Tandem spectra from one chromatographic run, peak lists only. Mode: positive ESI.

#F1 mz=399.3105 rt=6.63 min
strong (>30%): 399.309
medium (5-30%): 337.101 331.947 311.278 285.160 213.078 202.106
weak (<5%): 396.824 281.130

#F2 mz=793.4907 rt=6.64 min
strong (>30%): 793.490
medium (5-30%): 791.526 790.587 747.491 599.093 382.862 175.021 164.929 149.068
weak (<5%): 473.574

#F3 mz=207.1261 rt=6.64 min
strong (>30%): 207.124
medium (5-30%): 166.117 166.092 165.112 149.092 148.087 110.105 84.962 83.060
weak (<5%): 125.069

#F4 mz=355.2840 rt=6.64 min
strong (>30%): 355.288
medium (5-30%): 353.076 349.308 333.317 332.305 331.305 313.301 274.896 271.256 77.005

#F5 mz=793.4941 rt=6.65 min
strong (>30%): 793.490
medium (5-30%): 790.536 789.551 789.456 747.481 689.443 479.069 337.100 297.239
weak (<5%): 382.821

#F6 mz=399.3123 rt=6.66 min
strong (>30%): 399.308
medium (5-30%): 337.103 283.272
weak (<5%): 379.321 356.005 271.904 253.092 164.931 127.075 100.960

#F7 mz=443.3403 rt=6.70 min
strong (>30%): 443.336
medium (5-30%): 440.253 426.973 305.245 254.833 249.891 236.039 221.002 186.916
weak (<5%): 118.924

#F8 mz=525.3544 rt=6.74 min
strong (>30%): 525.355
medium (5-30%): 523.359 504.824 471.056 350.905 337.039 306.878 291.121 271.175 89.061

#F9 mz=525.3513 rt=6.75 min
strong (>30%): 525.347
medium (5-30%): 522.597 481.287 422.837 337.108 249.226 212.929 164.922 136.933 89.060

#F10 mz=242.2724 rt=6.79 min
strong (>30%): 214.086 142.947
medium (5-30%): 178.928 160.994 135.119 134.977 125.098 99.119 85.097

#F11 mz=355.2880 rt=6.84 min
strong (>30%): 332.866 332.298 331.307 292.321 231.141 100.075 93.036 90.064 89.041 77.007

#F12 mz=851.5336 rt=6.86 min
strong (>30%): 851.532
medium (5-30%): 848.574 847.593 807.997 805.522 337.105
weak (<5%): 258.964 240.988 184.073 164.931

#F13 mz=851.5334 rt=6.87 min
strong (>30%): 851.538
medium (5-30%): 847.575 809.001 807.991 747.480 675.982 675.905 507.678 318.870 261.177

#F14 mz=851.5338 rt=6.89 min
strong (>30%): 851.527
medium (5-30%): 809.017 807.999 806.551 805.528 751.434 694.000 655.922 263.229 177.001

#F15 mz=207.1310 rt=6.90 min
strong (>30%): 166.112 165.113 148.087 83.058
medium (5-30%): 180.908 166.089 166.071 125.092 124.085 123.010

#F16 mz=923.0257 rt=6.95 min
strong (>30%): 789.987 677.976 565.969 321.933
medium (5-30%): 790.993 675.979 453.952 451.953 247.933 229.922

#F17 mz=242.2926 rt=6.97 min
strong (>30%): 142.945 109.098
medium (5-30%): 223.066 85.100

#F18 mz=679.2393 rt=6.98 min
strong (>30%): 365.136 337.108
medium (5-30%): 677.415 366.140 338.110
weak (<5%): 388.871 369.889 293.157 291.015 277.976

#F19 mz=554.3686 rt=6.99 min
strong (>30%): 554.372 337.102
medium (5-30%): 346.010 273.183 262.905 242.284 227.137 175.137 164.922 97.065

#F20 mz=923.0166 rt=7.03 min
strong (>30%): 923.014 789.993 677.978
medium (5-30%): 565.967 563.971 453.951 321.930 319.928 250.913 247.932

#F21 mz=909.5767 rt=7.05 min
strong (>30%): 909.580
medium (5-30%): 906.651 872.600 864.054 815.485 251.091 226.120
weak (<5%): 337.116 283.256 240.928

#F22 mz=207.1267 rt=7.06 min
strong (>30%): 207.124 165.112 148.091
medium (5-30%): 166.095 151.014 124.082 83.059
weak (<5%): 199.048 167.121 149.092

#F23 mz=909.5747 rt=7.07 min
strong (>30%): 909.578
medium (5-30%): 905.636 865.570 863.563 402.850 337.110 87.043
weak (<5%): 864.580 631.432 203.128

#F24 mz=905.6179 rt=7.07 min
strong (>30%): 905.623 863.585 751.282 390.811 143.085 115.963
medium (5-30%): 903.622 372.148 313.298 203.123

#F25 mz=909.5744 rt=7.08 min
strong (>30%): 909.568
medium (5-30%): 907.619 905.615 865.582 864.583 863.563 836.377 805.534 203.132 161.095

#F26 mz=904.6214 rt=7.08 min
strong (>30%): 904.624 902.656 203.129 87.044
medium (5-30%): 863.572 765.029 751.132 649.514 398.804 337.100

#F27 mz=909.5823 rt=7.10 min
strong (>30%): 909.579
medium (5-30%): 906.605 905.712 863.571 821.502 595.424 365.140 321.198 204.128 87.045

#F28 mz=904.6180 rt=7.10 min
strong (>30%): 864.570 738.710 654.173 611.066 604.323 515.257 337.106 203.203 87.043
medium (5-30%): 138.055

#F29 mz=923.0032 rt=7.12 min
strong (>30%): 923.012 789.990 677.982
medium (5-30%): 790.994 675.978 565.965 321.930 250.913 247.933 229.921

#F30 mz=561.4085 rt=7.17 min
strong (>30%): 559.380
medium (5-30%): 480.732 298.351 249.115 233.164 233.078 175.125 142.951 118.093 117.093

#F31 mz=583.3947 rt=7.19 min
strong (>30%): 583.390
medium (5-30%): 580.690 556.264 342.132 337.107 314.791 266.877 264.923 262.861 117.095

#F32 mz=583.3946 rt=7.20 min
strong (>30%): 583.391
medium (5-30%): 404.350 382.868 273.223 244.166 242.285 233.181 186.129 164.930 117.093

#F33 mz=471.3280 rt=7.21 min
strong (>30%): 471.330
medium (5-30%): 469.321 419.239 410.975 363.176
weak (<5%): 372.160 251.125 242.873 231.985 231.097

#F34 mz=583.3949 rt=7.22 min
strong (>30%): 583.392
medium (5-30%): 581.385 482.819 387.224 372.161 365.140 338.105 186.120 142.956 117.088

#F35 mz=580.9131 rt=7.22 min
strong (>30%): 365.156 349.261 267.160 215.132 117.092 109.105
medium (5-30%): 563.254 483.078 198.128 142.947

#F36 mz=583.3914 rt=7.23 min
strong (>30%): 583.393
medium (5-30%): 519.284 516.438 408.865 384.804 337.100 261.156 234.171 186.115 179.001

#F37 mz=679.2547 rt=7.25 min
strong (>30%): 365.137 337.105
medium (5-30%): 677.470 367.145 366.140 338.118
weak (<5%): 677.407 368.229

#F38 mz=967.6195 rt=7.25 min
strong (>30%): 967.617
medium (5-30%): 963.667 921.610 338.123 337.112 211.139 199.995 164.930 146.090 117.083

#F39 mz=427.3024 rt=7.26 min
strong (>30%): 427.308
medium (5-30%): 425.497 425.366
weak (<5%): 207.201 205.075 182.903 177.132 175.112 151.082 105.065

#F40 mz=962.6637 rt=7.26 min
strong (>30%): 962.670 922.610 921.579 770.447 697.798 622.799 337.124 284.897 103.052 87.047

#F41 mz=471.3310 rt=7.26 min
strong (>30%): 471.331
medium (5-30%): 469.320 410.181 370.820 337.102 271.195 222.976 176.140 129.101 79.066

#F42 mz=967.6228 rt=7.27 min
strong (>30%): 967.619
medium (5-30%): 964.672 963.658 963.582 921.620 265.115 87.044
weak (<5%): 922.624 284.859 142.939

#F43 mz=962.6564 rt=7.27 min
strong (>30%): 921.612 337.112 87.043
medium (5-30%): 922.622 863.576 763.352 442.824 318.868 158.130 157.118

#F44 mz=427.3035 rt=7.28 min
strong (>30%): 427.304
medium (5-30%): 425.285 425.222 142.946
weak (<5%): 425.183 398.801 369.160 292.907 228.868 173.072

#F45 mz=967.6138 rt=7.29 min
strong (>30%): 967.617
medium (5-30%): 964.677 963.658 921.622 87.045
weak (<5%): 923.616 922.617 683.750 589.754 337.100

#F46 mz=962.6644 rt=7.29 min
strong (>30%): 923.634 922.792 921.612 852.505 762.620 544.779 442.142 319.884 215.122 87.043

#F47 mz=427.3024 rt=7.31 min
strong (>30%): 427.304
medium (5-30%): 425.293 425.184 352.947 347.305 338.341 333.100 312.853 226.954 158.170

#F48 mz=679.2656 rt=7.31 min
strong (>30%): 366.140 365.135 338.107 337.103
medium (5-30%): 677.409 485.107
weak (<5%): 482.764 479.307 366.046 340.117

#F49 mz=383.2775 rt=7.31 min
strong (>30%): 383.278
medium (5-30%): 381.191 381.124 348.056 343.271 284.880 266.881 183.963 169.935 151.148

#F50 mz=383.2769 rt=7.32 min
strong (>30%): 383.277
medium (5-30%): 284.890 262.917 215.129 169.053 164.931
weak (<5%): 381.242 381.129 330.329 153.025

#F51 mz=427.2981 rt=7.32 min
strong (>30%): 425.378 425.278 425.230 411.275 404.084 329.997 189.168 150.063 142.947 131.031

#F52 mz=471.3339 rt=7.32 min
strong (>30%): 471.332
medium (5-30%): 434.477 422.485 292.871 270.937 269.912 220.859 219.960 142.948 123.080

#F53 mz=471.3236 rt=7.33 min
strong (>30%): 471.327
medium (5-30%): 394.825 370.826 200.945 141.095
weak (<5%): 380.800 304.866 283.265 252.943 87.040

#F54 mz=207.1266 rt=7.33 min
strong (>30%): 207.124 165.112 148.088
medium (5-30%): 167.105 166.097 152.004 149.092 149.058 83.057 80.946

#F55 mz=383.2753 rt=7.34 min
strong (>30%): 383.278
medium (5-30%): 381.337 366.345 361.040 284.890 164.930 112.033 100.080 81.069

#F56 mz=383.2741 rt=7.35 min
strong (>30%): 383.276
medium (5-30%): 380.086 367.233 338.326 337.032 284.890 260.927 164.926 87.037
weak (<5%): 142.948

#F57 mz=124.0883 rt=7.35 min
strong (>30%): 124.087
medium (5-30%): 115.964
weak (<5%): 83.061

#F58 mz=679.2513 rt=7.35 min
strong (>30%): 365.134 337.105
medium (5-30%): 677.448 677.402 366.138 339.126 327.875 184.076
weak (<5%): 180.054 179.170

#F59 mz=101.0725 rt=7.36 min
strong (>30%): 101.071
medium (5-30%): 89.006 78.055

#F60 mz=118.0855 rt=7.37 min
strong (>30%): 118.088
medium (5-30%): 118.125 117.958 116.959

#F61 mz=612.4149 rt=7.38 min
strong (>30%): 612.411
medium (5-30%): 609.947 337.109 307.312 302.223 263.081 203.130 175.135 117.092 81.030

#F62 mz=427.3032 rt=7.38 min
strong (>30%): 427.306
medium (5-30%): 425.291 425.211 400.226 382.783 380.801 311.303 281.106
weak (<5%): 407.280 172.947

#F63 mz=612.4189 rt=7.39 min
strong (>30%): 612.422
medium (5-30%): 600.211 255.160
weak (<5%): 363.333 302.204 299.091 233.172 140.067 118.088 117.092

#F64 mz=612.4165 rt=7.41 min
strong (>30%): 612.417
medium (5-30%): 609.950 175.133
weak (<5%): 607.500 318.798 251.116 233.180 215.129 174.124 117.090

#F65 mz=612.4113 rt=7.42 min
strong (>30%): 612.415
medium (5-30%): 186.123 117.091
weak (<5%): 610.439 602.447 291.211 244.165 215.144 175.139 157.104

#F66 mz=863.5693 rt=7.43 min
strong (>30%): 863.575
medium (5-30%): 860.609 822.539 818.574 406.807 389.273 386.845 365.135 354.173 100.085

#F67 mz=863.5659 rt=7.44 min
strong (>30%): 863.571
medium (5-30%): 817.565 764.718 474.947 366.147 365.138 262.921 184.074 180.114 101.093

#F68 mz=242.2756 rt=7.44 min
strong (>30%): 213.095 168.079 163.148 142.950 115.963
medium (5-30%): 196.968 117.962 85.100 85.084

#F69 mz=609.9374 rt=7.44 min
strong (>30%): 556.507 512.731 393.308 337.099 302.215 284.259 267.153 244.153 175.121 108.085

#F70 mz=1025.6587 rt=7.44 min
strong (>30%): 1025.657
medium (5-30%): 1021.727 979.660 957.876 728.765 624.780 178.991 87.044
weak (<5%): 821.579 527.752

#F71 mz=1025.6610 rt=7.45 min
strong (>30%): 1025.656
medium (5-30%): 1022.713 1021.709 980.654 87.041
weak (<5%): 979.660 875.153 726.247 631.398 228.899

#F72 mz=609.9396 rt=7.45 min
strong (>30%): 609.934 577.354 446.759 410.862 320.798 309.294 215.143 186.124 181.010 175.146

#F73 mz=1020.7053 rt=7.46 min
strong (>30%): 979.650 968.459 510.607 405.294 337.083 192.925 180.807 145.089 87.042
medium (5-30%): 238.861

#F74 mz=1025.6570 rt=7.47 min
strong (>30%): 1025.659
medium (5-30%): 980.654 979.650 87.042
weak (<5%): 933.696 715.470 660.731 573.406 384.833 101.096

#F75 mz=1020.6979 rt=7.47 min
strong (>30%): 980.657 979.643 972.536 961.375 345.296 338.115 337.106 288.864 177.116 87.041

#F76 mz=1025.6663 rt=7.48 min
strong (>30%): 1025.658
medium (5-30%): 1021.736 1021.691
weak (<5%): 1022.698 981.685 980.653 979.651 818.600 642.527 633.392

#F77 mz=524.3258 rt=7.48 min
strong (>30%): 524.326
medium (5-30%): 522.598 384.810 340.889 337.108 311.287 272.888 155.065 87.042 81.032

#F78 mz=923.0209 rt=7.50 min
strong (>30%): 923.015 789.988 677.978
medium (5-30%): 790.983 565.968 545.957 453.944 321.931 319.935 247.933

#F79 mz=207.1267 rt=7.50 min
strong (>30%): 207.125 165.114
medium (5-30%): 167.102 166.096 165.083 162.107 149.092 148.087 101.059 95.089

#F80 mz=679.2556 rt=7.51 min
strong (>30%): 365.135 337.104
medium (5-30%): 366.129 338.107
weak (<5%): 677.421 484.954 175.132

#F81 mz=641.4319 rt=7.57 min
strong (>30%): 641.437 639.474
medium (5-30%): 638.418 622.410 386.803 337.097 264.854 186.124 177.114 117.089

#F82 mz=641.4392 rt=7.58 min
strong (>30%): 641.434
medium (5-30%): 639.459 638.975 233.176 228.075
weak (<5%): 545.607 447.325 302.207 283.266 212.844

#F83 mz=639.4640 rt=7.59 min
strong (>30%): 639.458 636.480 631.458 339.126 337.107 244.175 175.130
medium (5-30%): 563.385 233.187 118.093

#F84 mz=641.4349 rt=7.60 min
strong (>30%): 641.436
medium (5-30%): 638.962 186.139 117.091
weak (<5%): 369.181 340.350 292.876 244.164 164.933 135.097

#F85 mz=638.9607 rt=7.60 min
strong (>30%): 638.963 499.511 476.837 284.279 244.171 215.150 197.135 175.128 119.095 117.092

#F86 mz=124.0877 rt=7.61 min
strong (>30%): 124.087
medium (5-30%): 80.050

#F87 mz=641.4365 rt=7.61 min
strong (>30%): 641.435
medium (5-30%): 638.944 337.103 117.092
weak (<5%): 639.475 233.172 215.150 215.131 186.122 175.127

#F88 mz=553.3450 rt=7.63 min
strong (>30%): 553.345 550.627
medium (5-30%): 551.629 474.273 337.106 286.813 261.168 200.123 164.933 87.044

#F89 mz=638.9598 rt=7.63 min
strong (>30%): 638.958 616.676 600.991 404.830 283.267 233.170 215.146 204.158 157.101 117.091

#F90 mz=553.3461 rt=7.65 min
strong (>30%): 553.349
medium (5-30%): 551.635 550.871 550.625 441.302 337.110 225.055 203.129 87.043 81.032

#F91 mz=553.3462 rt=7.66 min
strong (>30%): 553.347
medium (5-30%): 551.632 550.632 530.344 337.104 229.141 229.106 200.122 117.091 87.045

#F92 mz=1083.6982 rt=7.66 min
strong (>30%): 1083.701
medium (5-30%): 1080.715 1079.770 1038.740 1037.693 991.676 266.885 87.041
weak (<5%): 750.579 538.536

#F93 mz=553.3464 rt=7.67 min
strong (>30%): 553.347 550.625
medium (5-30%): 551.628 550.860 529.729 337.117 314.869 299.349 164.936 87.045

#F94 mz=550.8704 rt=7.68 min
strong (>30%): 337.098 333.199 298.354 285.014 276.199 258.169 200.122 199.110 159.146 87.042

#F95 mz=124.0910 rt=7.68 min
strong (>30%): 124.087
medium (5-30%): 124.038 123.094 123.080

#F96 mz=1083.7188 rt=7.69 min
strong (>30%): 1039.695 1038.714 966.094 647.018 592.965 588.561 398.749 337.102 286.829 224.171

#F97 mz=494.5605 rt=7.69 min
strong (>30%): 494.565
weak (<5%): 492.305 281.899 243.280 203.184 189.167 180.906 123.082 90.982 83.023

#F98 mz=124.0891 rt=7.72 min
strong (>30%): 124.088 123.092
medium (5-30%): 123.062

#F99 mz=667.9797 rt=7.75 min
strong (>30%): 659.470 649.120 644.619 524.493 505.361 351.188 162.909 142.951 139.984 81.018

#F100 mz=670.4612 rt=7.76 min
strong (>30%): 670.462
medium (5-30%): 668.465 667.983 659.969 647.286 638.039 571.806 547.263 302.711 164.933

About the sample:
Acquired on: maXis
Run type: blank
Title: Danone fermentation study
